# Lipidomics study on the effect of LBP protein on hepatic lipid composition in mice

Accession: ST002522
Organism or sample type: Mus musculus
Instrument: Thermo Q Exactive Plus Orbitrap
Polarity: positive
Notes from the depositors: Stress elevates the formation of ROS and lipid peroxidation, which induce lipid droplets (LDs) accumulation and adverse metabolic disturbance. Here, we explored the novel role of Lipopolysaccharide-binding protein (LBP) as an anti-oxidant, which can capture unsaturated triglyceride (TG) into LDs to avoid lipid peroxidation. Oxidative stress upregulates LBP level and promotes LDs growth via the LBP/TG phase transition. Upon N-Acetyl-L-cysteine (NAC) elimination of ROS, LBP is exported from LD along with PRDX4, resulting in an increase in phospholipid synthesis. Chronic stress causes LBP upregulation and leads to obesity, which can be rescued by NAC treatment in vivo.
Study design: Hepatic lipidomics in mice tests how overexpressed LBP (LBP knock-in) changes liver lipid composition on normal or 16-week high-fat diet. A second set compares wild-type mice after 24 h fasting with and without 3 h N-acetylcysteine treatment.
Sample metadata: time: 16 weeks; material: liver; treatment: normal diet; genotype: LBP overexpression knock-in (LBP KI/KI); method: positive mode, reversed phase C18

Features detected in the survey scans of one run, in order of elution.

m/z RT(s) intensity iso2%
799.607 680 1.9e5 -
832.656 680 1.8e5 -
1209.739 680 1.7e5 -
1187.754 680 1.7e5 -
613.562 680 1.4e5 -
413.787 680 1.4e5 -
301.548 680 1.3e5 -
599.506 680 1.3e5 -
780.555 680 1.2e5 -
202.647 680 1.2e5 -
960.498 680 1.1e5 -
209.082 680 8.7e4 -
845.612 680 8.2e4 -
516.393 680 7.9e4 -
279.197 680 7.3e4 -
268.200 680 7.2e4 -
905.761 680 7.2e4 -
327.079 680 6.9e4 -
811.104 681 4.9e5 -
728.562 681 4.7e5 -
864.650 681 3.8e5 -
691.530 681 3.5e5 -
686.575 681 2.9e5 -
956.532 681 1.9e5 -
940.561 681 1.8e5 -
1014.567 681 1.4e5 -
1008.547 681 1.3e5 -
895.719 681 7.4e4 -
796.587 683 9.4e5 17
820.588 683 5.5e5 -
860.618 683 5.5e5 -
818.568 683 2.9e5 -
842.569 683 1.9e5 -
707.499 683 1.4e5 -
327.218 683 6.9e4 -
833.655 684 6.2e5 14
770.573 686 2.2e5 -
844.648 686 1.0e5 -
901.642 686 1.0e5 -
466.501 687 2.7e5 -
785.658 688 1.4e6 14
807.640 688 3.1e5 -
350.894 688 7.7e4 -
424.899 690 1.5e5 -
294.880 690 7.6e4 -
285.223 691 8.0e5 -
301.217 691 1.0e5 -
638.572 693 1.6e6 9
575.506 693 5.9e5 -
337.275 693 5.9e5 -
730.579 693 5.5e5 -
683.487 693 3.4e5 -
750.563 693 2.7e5 -
841.655 693 2.4e5 -
593.517 693 1.9e5 -
1209.013 693 1.8e5 -
752.563 693 1.5e5 -
846.643 693 1.4e5 -
673.458 693 1.0e5 -
625.241 693 9.1e4 -
414.272 693 7.3e4 -
778.579 694 2.5e5 -
624.240 694 1.3e5 -
836.618 695 8.1e5 -
904.605 695 1.7e5 -
720.558 695 1.6e5 -
600.524 695 9.8e4 -
664.591 697 1.7e6 10
601.522 697 5.8e5 -
588.535 697 4.1e5 -
339.291 697 3.9e5 -
619.533 697 3.4e5 -
663.570 697 3.1e5 -
566.553 697 2.9e5 -
709.501 697 2.8e5 -
548.543 697 1.5e5 -
678.582 697 9.0e4 -
677.587 697 8.4e4 -
466.500 699 1.3e5 -
660.559 699 1.1e5 -
513.845 699 7.0e4 -
768.555 701 1.2e6 11
790.537 701 5.0e5 -
665.515 701 1.7e5 -
858.525 701 1.6e5 -
822.605 701 1.2e5 -
536.615 701 1.0e5 -
852.508 701 7.4e4 -
1146.333 702 4.6e5 104
1174.345 702 1.6e5 -
796.589 703 1.4e6 13
818.571 703 4.0e5 -
840.553 703 2.1e5 -
691.531 705 2.0e5 -
686.576 705 1.2e5 -
848.658 705 1.1e5 -
563.446 705 8.6e4 -
824.658 705 7.4e4 -
756.638 706 7.3e4 -
828.697 708 1.5e5 -
780.918 708 1.4e5 -
850.678 708 1.0e5 -
1484.928 709 1.5e6 39
1506.910 709 1.2e6 37
775.941 709 1.1e6 -
1501.955 709 4.2e5 34
761.942 709 2.4e5 -
843.933 709 1.4e5 -
783.927 709 1.3e5 -
769.928 709 1.3e5 -
835.287 709 1.1e5 -
776.621 709 1.1e5 104
773.435 709 1.1e5 -
1528.890 709 1.0e5 -
835.915 709 1.0e5 -
742.969 709 9.0e4 -
809.935 709 7.1e4 -
799.674 710 9.6e5 13
821.656 710 2.1e5 -
831.700 710 1.8e5 -
667.532 712 5.3e5 -
840.653 712 4.9e5 17
662.576 712 3.6e5 -
683.506 712 1.6e5 -
773.658 715 1.4e6 12
772.590 715 4.1e5 -
802.637 715 4.1e5 -
804.595 715 2.7e5 -
603.500 715 1.9e5 -
794.572 715 1.6e5 -
805.684 715 1.4e5 -
579.442 715 1.4e5 -
863.631 715 8.5e4 -
866.668 715 7.4e4 -
1281.848 715 6.6e4 -
795.640 716 3.4e5 -
780.595 716 3.3e5 -
649.521 716 2.6e5 -
644.565 716 1.4e5 -
802.577 716 9.7e4 -
1265.854 716 8.0e4 -
627.540 716 7.1e4 -
311.128 716 6.6e4 -
596.601 718 1.1e5 -
748.626 719 3.2e5 -
629.515 719 1.7e5 -
620.563 720 1.6e5 -
565.570 722 1.1e5 -
799.674 723 3.2e5 -
872.775 723 7.2e4 -
691.532 725 6.8e5 -
502.499 725 5.8e5 -
567.622 725 5.0e5 -
686.576 725 4.6e5 -
539.566 725 2.8e5 -
774.641 725 2.6e5 -
524.555 725 2.2e5 -
707.505 725 2.1e5 -
312.890 725 7.1e4 -
581.638 726 5.0e5 -
538.570 726 3.7e5 -
743.584 726 1.5e5 -
824.658 726 1.4e5 -
738.629 726 1.2e5 -
345.899 726 7.8e4 -
782.609 727 1.4e5 -
806.610 727 1.1e5 -
624.560 727 9.6e4 -
630.519 727 6.9e4 -
548.507 729 1.5e5 -
440.871 729 9.1e4 -
828.651 729 8.1e4 -
785.237 730 1.1e6 50
693.546 730 2.0e5 -
688.592 730 1.9e5 -
662.576 730 1.2e5 -
890.669 730 1.0e5 -
709.520 730 9.3e4 -
288.923 731 6.5e5 -
667.531 731 1.8e5 -
356.911 731 1.5e5 -
372.883 731 1.1e5 -
418.882 731 6.6e4 -
492.887 731 6.6e4 -
269.227 733 1.4e5 -
563.447 733 9.5e4 -
239.226 734 7.0e4 -
480.517 736 1.0e6 -
780.595 736 2.6e5 -
331.162 736 7.2e4 -
261.132 736 6.6e4 -
730.579 737 2.2e5 -
502.499 737 1.3e5 -
752.562 737 9.7e4 -
800.657 739 1.2e5 -
625.520 740 8.8e4 -
764.644 741 3.4e5 -
651.537 741 1.3e5 -
805.672 741 1.0e5 -
806.669 741 1.0e5 -
972.739 741 7.1e4 -
769.600 743 5.3e5 13
790.634 743 4.2e5 -
551.506 743 2.5e5 -
785.573 743 1.6e5 -
812.621 743 8.1e4 -
659.486 743 7.2e4 -
829.656 743 7.1e4 -
591.499 744 1.7e6 8
903.658 744 8.7e5 14
586.544 744 5.5e5 -
607.473 744 3.5e5 -
971.646 744 2.9e5 -
836.171 744 2.2e5 -
203.419 744 2.2e5 -
933.639 744 2.0e5 -
426.321 744 1.9e5 -
897.641 744 1.9e5 -
893.629 744 1.8e5 43
955.623 744 1.6e5 -
913.613 744 1.6e5 -
203.425 744 1.3e5 -
965.631 744 1.2e5 -
981.601 744 1.1e5 -
203.670 744 1.1e5 -
1033.616 744 1.0e5 -
792.677 744 1.0e5 -
920.646 744 9.2e4 -
843.672 744 8.5e4 -
912.609 744 7.1e4 -
851.644 745 3.4e5 27
795.615 745 3.0e5 -
892.684 745 1.3e5 -
811.591 745 7.9e4 -
683.505 747 1.0e6 31
816.652 747 8.7e5 14
690.608 747 5.2e5 -
1220.350 747 5.1e5 -
732.594 747 2.7e5 -
838.634 747 1.7e5 61
935.599 747 1.1e5 -
946.724 747 9.7e4 -
252.205 747 7.6e4 -
527.437 747 7.0e4 -
239.150 747 6.6e4 -
577.521 748 8.1e5 -
825.628 748 6.5e5 -
1212.040 748 4.7e5 -
867.613 748 2.7e5 47
823.164 748 1.8e5 -
1013.618 748 1.6e5 -
595.533 748 1.5e5 -
688.592 748 1.3e5 -
819.698 748 1.1e5 -
202.410 748 1.0e5 -
1007.602 748 9.9e4 -
249.223 748 9.9e4 -
856.653 748 9.7e4 -
490.377 748 8.3e4 -
895.720 748 8.0e4 -
877.642 750 1.3e6 13
1238.056 750 4.0e5 -
810.156 750 3.7e5 -
945.629 750 3.6e5 -
871.624 750 3.5e5 19
887.597 750 3.0e5 -
907.622 750 2.9e5 -
866.669 750 2.7e5 -
929.605 750 2.4e5 -
939.612 750 1.8e5 -
886.591 750 1.3e5 -
413.313 750 1.3e5 -
433.827 750 1.1e5 -
955.584 750 1.1e5 -
959.550 750 1.0e5 -
503.416 750 8.9e4 -
370.297 750 7.9e4 -
399.328 750 6.9e4 -
856.749 750 6.8e4 -
301.544 751 1.4e5 -
906.850 751 7.8e4 -
228.197 751 6.5e4 -
666.607 752 1.2e6 -
339.291 752 1.1e6 -
603.538 752 9.7e5 -
1264.071 752 3.1e5 -
711.518 752 3.0e5 -
665.586 752 2.0e5 -
621.549 752 1.8e5 -
434.854 752 7.7e4 -
601.520 755 4.3e5 -
822.646 755 8.3e4 -
579.538 756 1.7e5 -
782.654 756 1.4e5 -
698.259 756 1.4e5 48
868.683 756 1.2e5 -
550.631 758 1.2e5 -
669.547 761 6.6e5 11
664.592 761 4.5e5 -
842.668 761 3.5e5 -
746.612 761 1.5e5 -
685.521 761 1.5e5 -
758.609 761 8.9e4 -
494.532 762 6.7e5 -
774.605 762 2.9e5 -
796.586 762 9.2e4 -
516.514 762 8.9e4 -
581.637 762 8.8e4 -
642.584 763 4.9e5 -
620.602 763 3.4e5 -
602.591 763 1.1e5 -
769.600 763 7.6e4 -
261.132 765 7.4e4 -
616.568 766 5.2e5 -
594.586 766 3.7e5 -
576.575 766 1.6e5 -
239.226 766 8.2e4 -
832.669 768 4.6e5 -
810.687 768 2.4e5 -
668.599 770 1.1e6 11
646.617 770 7.4e5 -
815.704 770 2.6e5 -
628.606 770 2.5e5 -
684.573 770 1.3e5 -
752.644 770 9.4e4 -
494.532 772 1.9e5 -
872.774 772 7.6e4 -
806.652 773 8.9e5 15
784.670 773 5.4e5 -
642.584 775 8.0e5 -
620.602 775 5.1e5 -
789.689 775 3.1e5 -
602.591 775 1.8e5 -
627.537 775 7.1e4 -
522.446 776 4.4e5 -
757.600 776 1.1e5 -
669.547 777 5.2e5 -
664.592 777 3.0e5 -
827.706 777 1.2e5 -
685.521 777 1.1e5 -
783.615 777 8.9e4 -
778.660 777 7.3e4 -
833.715 782 2.0e5 -
631.532 782 1.3e5 -
885.640 782 6.5e4 -
823.671 783 1.3e6 17
891.659 783 2.6e5 -
959.645 783 9.7e4 -
677.552 784 2.5e5 -
745.600 784 2.3e5 -
740.645 784 1.8e5 -
761.572 784 7.4e4 -
873.271 786 1.6e5 -
808.684 786 1.6e5 -
859.256 787 1.1e6 65
1295.371 787 3.7e5 70
874.270 787 2.0e5 -
875.269 787 1.9e5 -
795.695 787 1.1e5 -
771.615 789 1.4e6 15
766.660 789 1.2e6 15
548.462 789 4.4e5 -
1294.370 789 2.4e5 -
587.425 789 1.8e5 -
831.672 789 1.3e5 -
362.928 789 1.1e5 -
467.376 789 8.4e4 -
362.867 789 6.7e4 -
787.589 790 4.2e5 19
807.687 790 1.3e5 -
430.916 790 1.1e5 -
836.738 790 8.9e4 -
493.391 790 7.4e4 -
794.691 791 2.3e5 -
593.602 791 7.1e4 -
846.708 793 1.1e5 -
868.689 793 8.3e4 -
624.633 794 1.8e5 -
688.625 794 1.1e5 -
666.644 794 9.5e4 -
797.631 795 5.1e5 15
792.676 795 4.1e5 -
656.600 795 3.3e5 -
634.617 795 2.3e5 -
813.605 795 1.6e5 -
820.707 795 8.0e4 -
609.669 797 1.7e6 10
530.530 797 1.7e6 -
595.653 797 1.4e6 9
566.601 797 8.2e5 -
567.598 797 6.3e5 -
552.586 797 3.9e5 -
546.504 797 3.0e5 -
581.638 797 1.2e5 -
640.627 797 1.1e5 -
267.212 798 3.3e5 -
662.609 798 9.6e4 -
546.403 800 6.5e4 -
630.584 801 4.6e5 -
608.601 801 2.6e5 -
